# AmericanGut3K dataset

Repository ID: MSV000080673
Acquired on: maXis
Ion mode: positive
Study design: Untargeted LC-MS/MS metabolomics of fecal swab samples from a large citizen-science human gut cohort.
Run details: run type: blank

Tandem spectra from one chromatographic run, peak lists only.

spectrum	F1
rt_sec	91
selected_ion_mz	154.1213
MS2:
84.958	0.055
85.066	0.055
89.904	0.088
108.049	0.069
113.106	0.052
127.000	0.059
133.136	0.111
136.934	0.055
142.977	0.036
149.055	0.050
154.121	1.000

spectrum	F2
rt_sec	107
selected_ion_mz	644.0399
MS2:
191.001	0.513
307.241	1.000
349.396	0.487
393.971	0.538
463.934	0.436
505.942	0.641
512.943	0.410
518.828	0.538
547.892	0.718
585.175	0.641
634.763	0.513

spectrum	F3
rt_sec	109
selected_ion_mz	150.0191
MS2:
91.057	0.841
99.001	0.293
104.005	0.366
105.071	1.000
108.960	0.317
119.085	0.890
122.018	0.280
126.999	0.317
128.019	0.219
132.001	0.414
132.046	0.317
133.110	0.293

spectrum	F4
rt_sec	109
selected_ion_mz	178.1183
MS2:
91.052	0.535
119.050	1.000
150.017	0.419
160.100	0.419
167.023	0.581

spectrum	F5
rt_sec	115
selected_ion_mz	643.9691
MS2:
226.962	0.905
271.090	0.524
314.856	0.572
326.949	0.500
330.886	0.548
331.216	0.428
461.156	0.452
479.846	0.381
504.800	0.548
551.216	0.452
556.996	0.548
563.196	0.786
565.602	0.405
576.993	0.476
579.647	0.738
588.540	1.000
621.490	0.405

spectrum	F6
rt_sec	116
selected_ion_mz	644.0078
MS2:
153.063	0.062
266.081	0.053
285.181	0.033
298.917	0.058
305.867	0.058
358.912	0.041
360.946	0.063
374.959	0.043
434.821	0.034
447.374	0.045
469.542	0.072
506.494	0.038
508.841	0.038
525.834	0.046
533.865	0.031
546.929	0.057
576.685	0.055
577.761	0.031
582.898	0.027
589.431	0.027
615.248	0.027
623.747	0.045
641.024	0.048
644.008	1.000

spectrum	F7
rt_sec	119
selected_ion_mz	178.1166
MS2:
100.073	0.255
119.049	1.000
133.911	0.217
150.019	0.613
153.957	0.292

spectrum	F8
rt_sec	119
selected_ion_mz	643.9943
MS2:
245.063	1.000
347.943	0.750
363.070	0.575
370.898	0.550
428.067	0.700
491.064	0.650
512.727	0.425
564.634	0.850
578.270	0.475
591.008	0.525
599.216	0.675

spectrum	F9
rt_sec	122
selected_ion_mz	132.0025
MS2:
86.095	1.000
88.017	0.077
90.950	0.046
114.971	0.067
122.016	0.058
129.070	0.046

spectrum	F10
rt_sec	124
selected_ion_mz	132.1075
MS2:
86.097	1.000
87.099	0.084
88.016	0.067
92.983	0.059
113.959	0.049
122.021	0.057

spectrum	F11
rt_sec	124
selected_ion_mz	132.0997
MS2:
84.959	0.070
86.095	1.000
87.042	0.041
97.912	0.025
104.013	0.043
113.962	0.101
122.014	0.070
128.006	0.079
130.028	0.047
132.102	0.604

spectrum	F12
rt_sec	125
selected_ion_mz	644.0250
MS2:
242.085	0.448
254.894	0.421
287.163	0.763
322.986	1.000
325.187	0.632
336.024	0.448
340.968	0.790
357.233	0.763
368.870	0.526
373.088	0.421
381.870	0.605
398.034	0.816
422.005	0.553
425.903	0.684
427.908	0.474
453.073	0.711
464.755	0.658
466.751	0.579
481.204	0.737
492.103	0.421
502.865	0.711
572.166	0.632
576.254	1.000
588.911	0.658
608.714	0.474
641.522	0.895

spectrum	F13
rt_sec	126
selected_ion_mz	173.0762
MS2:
84.961	0.068
110.975	0.072
131.927	0.057
132.002	0.150
143.997	0.068
144.984	0.064
150.013	0.602
150.951	0.055
166.987	0.083
167.956	0.044
171.023	0.072
173.078	1.000

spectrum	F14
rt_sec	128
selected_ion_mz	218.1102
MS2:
144.928	0.431
218.108	1.000

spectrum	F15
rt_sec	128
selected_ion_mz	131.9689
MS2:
80.993	0.075
86.096	1.000
113.964	0.060
122.018	0.080

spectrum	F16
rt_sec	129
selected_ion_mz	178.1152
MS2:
114.973	0.488
119.051	1.000
131.992	0.366
148.953	0.317
153.952	0.207

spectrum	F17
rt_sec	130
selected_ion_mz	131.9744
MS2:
86.095	1.000
87.095	0.110
122.018	0.149
126.924	0.029

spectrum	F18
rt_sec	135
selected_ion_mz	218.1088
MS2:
79.991	0.333
83.084	0.253
116.005	0.356
159.011	0.494
162.019	0.264
167.025	0.310
173.136	0.356
176.943	0.506
194.942	0.299
198.900	0.207
199.128	0.425
214.937	0.276
218.107	1.000

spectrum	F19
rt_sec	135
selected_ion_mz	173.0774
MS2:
84.958	0.071
86.099	0.086
86.963	0.104
104.010	0.071
115.078	0.056
125.984	0.066
131.863	0.051
132.005	0.068
149.056	0.073
150.017	0.314
154.088	0.081
156.098	0.068
165.009	0.071
167.952	0.099
173.080	1.000

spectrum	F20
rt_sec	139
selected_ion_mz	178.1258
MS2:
114.977	0.065
118.925	0.104
121.026	0.051
135.081	0.056
135.948	0.060
136.111	0.042
145.056	0.049
150.016	0.069
154.943	0.033
155.967	0.042
175.080	0.046
178.122	1.000

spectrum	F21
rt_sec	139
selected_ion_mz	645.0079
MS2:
204.979	0.187
321.209	0.253
342.817	0.253
373.170	0.198
411.004	0.385
453.790	0.264
476.276	0.253
497.106	0.253
506.813	0.341
515.874	0.242
523.924	0.264
544.671	0.220
571.025	0.187
579.957	0.209
583.715	0.242
585.921	0.308
626.916	0.176
639.989	0.209
645.011	1.000

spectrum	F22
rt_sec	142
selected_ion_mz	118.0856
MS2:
115.054	0.029
118.086	1.000

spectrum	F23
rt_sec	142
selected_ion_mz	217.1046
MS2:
125.001	0.062
147.990	0.069
169.947	0.039
173.971	0.062
178.020	0.108
181.121	0.062
188.995	0.044
198.182	0.039
210.951	0.048
211.185	0.046
217.108	1.000

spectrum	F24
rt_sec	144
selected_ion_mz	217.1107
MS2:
117.070	0.800
133.927	1.000
151.938	0.700
153.946	0.633
172.029	0.933
176.111	0.733
194.940	0.967
215.172	0.567

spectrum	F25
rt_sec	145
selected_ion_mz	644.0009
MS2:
101.002	0.794
135.005	0.765
201.012	0.971
209.012	0.706
264.884	0.500
325.167	0.765
358.892	0.500
413.894	0.647
420.406	1.000
453.989	0.794
468.905	0.794
472.956	0.618
486.882	0.471
539.002	0.765
543.939	0.588
556.981	0.559
557.054	0.647
575.511	0.529
582.962	0.647
583.814	0.559
598.824	0.853
603.006	0.765
621.198	0.529
625.719	0.529

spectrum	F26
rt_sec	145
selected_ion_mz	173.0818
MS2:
84.959	0.150
104.010	0.068
112.028	0.091
122.022	0.195
125.979	0.057
129.054	0.068
131.049	0.094
131.930	0.051
132.000	0.076
143.998	0.088
149.946	0.059
149.981	0.059
150.015	0.513
157.097	0.059
159.049	0.110
170.000	0.099
173.080	1.000

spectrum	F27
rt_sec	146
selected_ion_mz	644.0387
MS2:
132.986	0.500
135.002	0.705
252.970	0.477
271.003	0.523
294.024	0.840
294.837	0.477
297.881	0.773
325.276	0.705
361.086	0.705
392.157	0.477
417.385	1.000
439.036	0.500
454.012	0.545
454.092	0.477
476.005	0.477
495.210	0.432
510.954	0.477
519.856	0.568
534.779	0.545
569.030	0.500
576.019	0.432
593.974	0.477
596.743	0.500
606.961	0.477
606.995	0.614
608.943	0.500
626.970	0.500
630.719	0.455

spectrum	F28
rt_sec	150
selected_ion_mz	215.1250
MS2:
116.998	0.200
166.022	0.180
169.055	0.227
181.019	0.153
181.086	0.153
182.050	0.167
183.013	0.120
197.115	0.180
204.894	0.187
207.959	0.173
215.125	1.000

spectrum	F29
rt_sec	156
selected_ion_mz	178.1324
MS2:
91.053	0.400
119.049	1.000
131.084	0.600
133.990	0.367
135.004	0.450
154.935	0.467
155.077	0.484
155.977	0.417
158.960	0.367

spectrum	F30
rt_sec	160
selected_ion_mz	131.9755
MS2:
86.096	1.000
88.012	0.068
90.903	0.054
99.017	0.062
104.007	0.065

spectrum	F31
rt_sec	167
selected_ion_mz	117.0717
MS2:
75.024	0.319
91.051	0.431
117.071	1.000

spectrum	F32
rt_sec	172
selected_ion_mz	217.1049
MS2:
134.890	0.061
142.127	0.055
147.989	0.061
151.074	0.082
158.079	0.066
181.119	0.095
194.936	0.053
211.012	0.050
217.105	1.000

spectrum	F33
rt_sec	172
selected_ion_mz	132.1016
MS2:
79.000	0.038
80.990	0.036
86.094	1.000
87.098	0.054
90.946	0.047
91.054	0.038
92.898	0.049
122.018	0.127
132.099	0.527

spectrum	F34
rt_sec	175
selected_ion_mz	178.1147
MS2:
89.022	0.879
91.040	0.606
101.003	0.848
117.070	0.485
119.048	0.727
124.973	0.697
133.063	0.485
134.941	0.970
149.003	0.667
150.089	0.788
154.943	1.000

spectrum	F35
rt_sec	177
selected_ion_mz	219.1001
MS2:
138.126	0.053
178.051	0.075
178.988	0.078
196.081	0.137
219.101	1.000

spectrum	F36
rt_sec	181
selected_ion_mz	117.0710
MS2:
89.035	0.479
94.941	0.348
95.019	0.391
115.055	1.000

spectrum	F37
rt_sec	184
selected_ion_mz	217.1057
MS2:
115.053	0.092
126.090	0.053
126.970	0.089
147.055	0.048
166.908	0.051
180.111	0.053
200.067	0.056
217.105	1.000

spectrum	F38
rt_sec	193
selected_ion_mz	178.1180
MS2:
119.051	1.000
121.049	0.378
134.176	0.622
136.932	0.467
150.018	0.756
163.002	0.600

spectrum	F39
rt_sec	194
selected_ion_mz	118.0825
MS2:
115.055	0.055
118.085	1.000

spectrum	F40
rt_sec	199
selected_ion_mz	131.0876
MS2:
74.929	0.031
86.097	0.661
91.052	0.036
97.994	0.056
98.997	0.035
108.950	0.045
113.963	0.038
122.018	0.073
128.938	0.047
129.072	0.066
131.085	1.000

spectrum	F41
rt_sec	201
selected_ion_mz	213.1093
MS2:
91.049	0.079
95.085	0.088
99.082	0.060
109.064	0.073
125.986	0.157
130.076	0.069
141.950	0.069
149.129	0.069
151.101	0.088
161.988	0.076
162.009	0.193
167.143	0.085
183.142	0.142
188.920	0.100
192.938	0.069
193.988	0.091
195.098	0.079
195.129	0.205
197.110	0.076
203.145	0.100
213.108	1.000

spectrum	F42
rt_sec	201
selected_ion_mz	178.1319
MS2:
103.036	0.620
117.052	0.360
119.051	1.000
126.971	0.480
137.032	0.340
172.948	0.660
174.980	0.340

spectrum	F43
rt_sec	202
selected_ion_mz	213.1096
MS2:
84.018	0.048
84.956	0.048
123.076	0.043
133.092	0.062
133.104	0.082
143.998	0.120
155.106	0.047
157.085	0.047
165.976	0.053
178.920	0.037
185.044	0.062
189.008	0.042
195.123	0.135
196.119	0.050
213.109	1.000

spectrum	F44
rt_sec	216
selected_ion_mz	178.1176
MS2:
115.051	0.384
119.051	1.000
133.067	0.288
135.079	0.233
142.965	0.301

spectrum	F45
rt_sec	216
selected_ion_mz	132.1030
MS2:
86.019	0.077
86.097	1.000
87.100	0.039
91.053	0.245
132.102	0.418

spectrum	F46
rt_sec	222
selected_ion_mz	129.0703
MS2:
119.926	0.033
129.069	1.000

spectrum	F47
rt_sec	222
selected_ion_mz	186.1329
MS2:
75.025	0.060
79.018	0.119
99.062	0.091
117.073	0.110
118.938	0.072
127.098	0.313
133.967	0.078
139.984	0.063
145.102	0.069
163.116	1.000
166.956	0.088
171.910	0.097
181.019	0.094
181.130	0.235
181.949	0.091
186.131	0.219

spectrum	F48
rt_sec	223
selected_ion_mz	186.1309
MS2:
75.025	0.068
79.022	0.056
91.954	0.051
93.040	0.077
98.976	0.047
119.976	0.049
127.098	0.070
131.085	0.038
142.073	0.056
144.000	0.049
144.993	0.081
145.104	0.111
150.135	0.062
157.099	0.066
163.066	0.047
163.084	0.079
163.115	1.000
163.942	0.041
169.018	0.062
170.082	0.073
171.964	0.045
174.032	0.051
181.124	0.190
181.955	0.154
186.130	0.128

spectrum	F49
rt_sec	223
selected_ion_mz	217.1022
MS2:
132.970	0.090
163.151	0.076
181.162	0.049
188.981	0.079
195.015	0.093
209.058	0.079
215.128	0.112
217.106	1.000

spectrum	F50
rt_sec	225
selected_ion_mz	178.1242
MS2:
91.054	0.051
96.939	0.069
117.071	0.048
119.053	0.104
120.081	0.051
121.064	0.096
126.962	0.079
134.008	0.071
147.078	0.061
172.987	0.061
174.994	0.069
178.123	1.000

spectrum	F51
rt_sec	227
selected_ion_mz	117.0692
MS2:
115.055	0.121
117.069	1.000
